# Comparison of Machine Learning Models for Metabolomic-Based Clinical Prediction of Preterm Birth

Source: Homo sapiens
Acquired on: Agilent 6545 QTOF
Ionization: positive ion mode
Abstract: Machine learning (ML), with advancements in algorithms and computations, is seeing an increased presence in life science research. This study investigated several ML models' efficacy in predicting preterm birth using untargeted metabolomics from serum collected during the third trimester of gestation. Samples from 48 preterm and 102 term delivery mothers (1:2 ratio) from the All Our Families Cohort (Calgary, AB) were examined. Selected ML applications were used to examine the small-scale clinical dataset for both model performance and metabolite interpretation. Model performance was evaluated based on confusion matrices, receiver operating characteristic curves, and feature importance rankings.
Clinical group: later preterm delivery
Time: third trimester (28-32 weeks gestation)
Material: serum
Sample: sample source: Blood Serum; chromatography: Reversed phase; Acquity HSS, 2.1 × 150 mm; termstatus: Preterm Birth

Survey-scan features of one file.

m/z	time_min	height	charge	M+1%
404.214	3.56	2.9e3	1	21
171.063	3.56	1.0e3	-	-
448.240	3.56	1.5e3	-	-
193.045	3.56	7.8e2	-	-
138.091	3.56	7.6e2	-	-
261.064	3.57	2.7e3	1	14
299.079	3.57	2.6e3	1	14
226.015	3.57	1.6e3	-	-
379.132	3.57	1.0e3	-	-
215.023	3.57	8.6e2	-	-
479.122	3.57	6.9e2	-	-
56.964	3.57	6.8e2	-	-
106.027	3.57	6.0e2	-	-
122.031	3.57	5.1e2	-	-
240.159	3.57	4.8e2	-	-
131.036	3.58	3.2e3	-	-
180.100	3.58	2.2e3	-	-
96.521	3.58	1.8e3	-	-
187.096	3.58	1.7e3	-	-
210.044	3.58	1.6e3	-	-
97.991	3.58	9.0e2	-	-
321.061	3.58	7.3e2	-	-
85.012	3.58	6.9e2	-	-
291.132	3.58	6.2e2	-	-
260.011	3.58	5.1e2	-	-
237.004	3.58	4.9e2	-	-
195.149	3.58	8.1e2	-	-
273.157	3.58	7.9e2	-	-
582.298	3.58	7.5e2	-	-
285.119	3.58	6.8e2	-	-
95.049	3.58	6.1e2	-	-
264.139	3.58	5.6e2	-	-
591.297	3.58	4.7e2	-	-
103.590	3.59	2.9e3	-	-
56.049	3.59	1.6e3	-	-
165.138	3.59	8.5e2	-	-
223.144	3.59	6.1e2	-	-
319.162	3.59	3.2e3	-	-
410.227	3.59	1.9e3	-	-
543.283	3.59	1.4e3	-	-
200.128	3.59	1.4e3	-	-
275.136	3.59	1.3e3	-	-
168.100	3.59	1.2e3	-	-
126.593	3.59	9.9e2	-	-
148.112	3.59	9.9e2	-	-
418.227	3.60	2.9e3	1	20
545.293	3.60	2.4e3	1	25
184.169	3.60	1.5e3	-	-
199.058	3.60	1.4e3	-	-
243.119	3.60	1.2e3	-	-
128.107	3.60	6.5e2	-	-
211.057	3.60	5.2e2	-	-
158.118	3.60	1.7e3	-	-
180.063	3.60	4.9e2	-	-
132.102	3.61	2.7e3	-	-
259.151	3.61	1.0e3	-	-
106.041	3.61	7.9e2	-	-
271.165	3.61	5.4e2	-	-
263.080	3.61	4.6e2	-	-
216.056	3.61	5.9e2	-	-
225.073	3.62	2.7e3	-	-
182.081	3.62	1.5e3	-	-
515.282	3.63	6.6e2	-	-
194.079	3.63	6.4e2	-	-
374.203	3.63	6.1e2	-	-
174.091	3.63	5.7e2	-	-
221.078	3.63	2.3e3	-	-
197.083	3.63	1.1e3	-	-
479.253	3.63	5.1e2	-	-
228.133	3.63	4.4e2	-	-
175.084	3.64	7.0e2	-	-
316.210	3.64	6.0e2	-	-
437.224	3.64	7.3e2	-	-
215.089	3.65	2.0e3	-	-
244.154	3.65	4.7e2	-	-
245.099	3.66	1.7e3	-	-
190.084	3.66	5.8e2	-	-
198.083	3.66	2.5e3	2	17
171.099	3.66	1.5e3	-	-
441.163	3.66	4.5e2	-	-
227.175	3.67	2.7e3	1	15
198.044	3.67	2.2e3	-	-
117.549	3.67	1.5e3	-	-
125.536	3.67	5.2e2	-	-
357.210	3.67	4.6e2	-	-
76.523	3.67	4.5e2	-	-
234.110	3.68	2.3e3	1	13
413.214	3.68	1.4e3	1	34
185.105	3.68	7.2e2	-	-
96.081	3.68	5.2e2	-	-
219.084	3.68	4.8e2	-	-
207.063	3.68	9.6e2	-	-
147.063	3.69	4.4e2	-	-
303.141	3.69	1.6e3	-	-
283.167	3.69	8.1e2	-	-
272.185	3.69	8.1e2	-	-
172.097	3.69	7.5e2	-	-
158.096	3.69	6.9e2	-	-
344.157	3.70	1.7e3	1	21
184.097	3.70	1.1e3	-	-
531.313	3.70	6.2e2	-	-
181.061	3.70	4.6e2	-	-
107.966	3.71	7.0e2	-	-
300.202	3.71	6.2e2	-	-
217.098	3.71	1.7e3	-	-
238.104	3.71	1.1e3	-	-
265.154	3.71	6.2e2	-	-
102.032	3.72	1.7e3	-	-
161.064	3.72	8.9e2	-	-
112.075	3.72	6.4e2	-	-
122.545	3.72	6.1e2	-	-
90.976	3.72	5.2e2	-	-
180.578	3.72	2.6e3	-	-
142.054	3.72	2.3e3	-	-
110.536	3.72	1.9e3	-	-
206.088	3.72	1.0e3	-	-
127.041	3.72	8.0e2	-	-
114.055	3.72	7.2e2	-	-
297.093	3.72	7.2e2	-	-
109.517	3.72	5.6e2	-	-
317.089	3.72	5.2e2	-	-
81.017	3.73	2.7e3	-	-
160.064	3.73	1.9e3	-	-
130.030	3.73	1.4e3	-	-
230.107	3.73	1.3e3	-	-
245.045	3.73	1.2e3	-	-
242.033	3.73	1.0e3	-	-
335.157	3.73	1.0e3	-	-
99.080	3.73	8.1e2	-	-
90.022	3.73	5.7e2	-	-
131.551	3.73	5.5e2	-	-
142.554	3.73	5.0e2	-	-
249.070	3.74	1.9e3	-	-
169.086	3.74	1.6e3	-	-
136.047	3.74	1.4e3	-	-
151.075	3.74	1.1e3	-	-
105.070	3.74	5.4e2	-	-
156.138	3.74	5.2e2	-	-
333.176	3.74	5.2e2	-	-
142.544	3.74	4.9e2	-	-
187.096	3.74	1.2e3	-	-
243.054	3.74	7.2e2	-	-
192.073	3.74	6.4e2	-	-
271.052	3.74	5.1e2	-	-
653.361	3.75	9.4e2	-	-
365.176	3.75	8.7e2	-	-
193.093	3.75	5.5e2	-	-
252.133	3.76	6.8e2	-	-
159.112	3.76	2.7e3	-	-
330.178	3.77	2.1e3	1	19
245.099	3.77	1.4e3	-	-
239.138	3.77	1.0e3	-	-
352.221	3.77	7.5e2	-	-
154.085	3.77	5.1e2	-	-
264.121	3.77	4.4e2	-	-
140.107	3.78	1.7e3	-	-
319.135	3.78	1.5e3	-	-
133.538	3.79	1.1e3	-	-
155.107	3.79	8.3e2	-	-
185.079	3.79	2.3e3	-	-
205.105	3.79	8.9e2	-	-
237.109	3.79	8.4e2	-	-
283.165	3.79	6.4e2	-	-
211.144	3.79	4.6e2	-	-
236.089	3.80	6.5e2	-	-
388.183	3.80	1.1e3	-	-
617.314	3.80	7.6e2	-	-
556.308	3.80	6.7e2	-	-
171.113	3.81	3.2e3	-	-
144.102	3.81	1.9e3	-	-
168.101	3.81	1.1e3	-	-
221.078	3.81	3.1e3	1	13
205.083	3.81	2.0e3	-	-
193.083	3.81	1.6e3	-	-
125.107	3.81	1.3e3	-	-
432.209	3.81	8.2e2	-	-
410.227	3.81	5.4e2	-	-
251.088	3.81	4.6e2	-	-
344.157	3.82	8.5e2	-	-
484.259	3.82	6.2e2	-	-
453.244	3.82	4.7e2	-	-
102.091	3.82	1.7e3	-	-
158.154	3.82	1.5e3	-	-
267.120	3.82	7.5e2	-	-
156.102	3.82	5.1e2	-	-
197.078	3.83	2.7e3	-	-
174.058	3.83	1.0e3	-	-
197.128	3.83	9.1e2	-	-
272.122	3.83	8.5e2	-	-
177.052	3.83	6.5e2	-	-
483.256	3.84	1.9e3	-	-
295.129	3.84	1.2e3	-	-
111.080	3.84	7.3e2	-	-
240.121	3.84	5.7e2	-	-
506.303	3.84	5.3e2	-	-
139.075	3.84	4.7e2	-	-
243.120	3.84	2.5e3	-	-
182.035	3.84	1.3e3	-	-
160.052	3.84	9.1e2	-	-
361.172	3.84	8.3e2	-	-
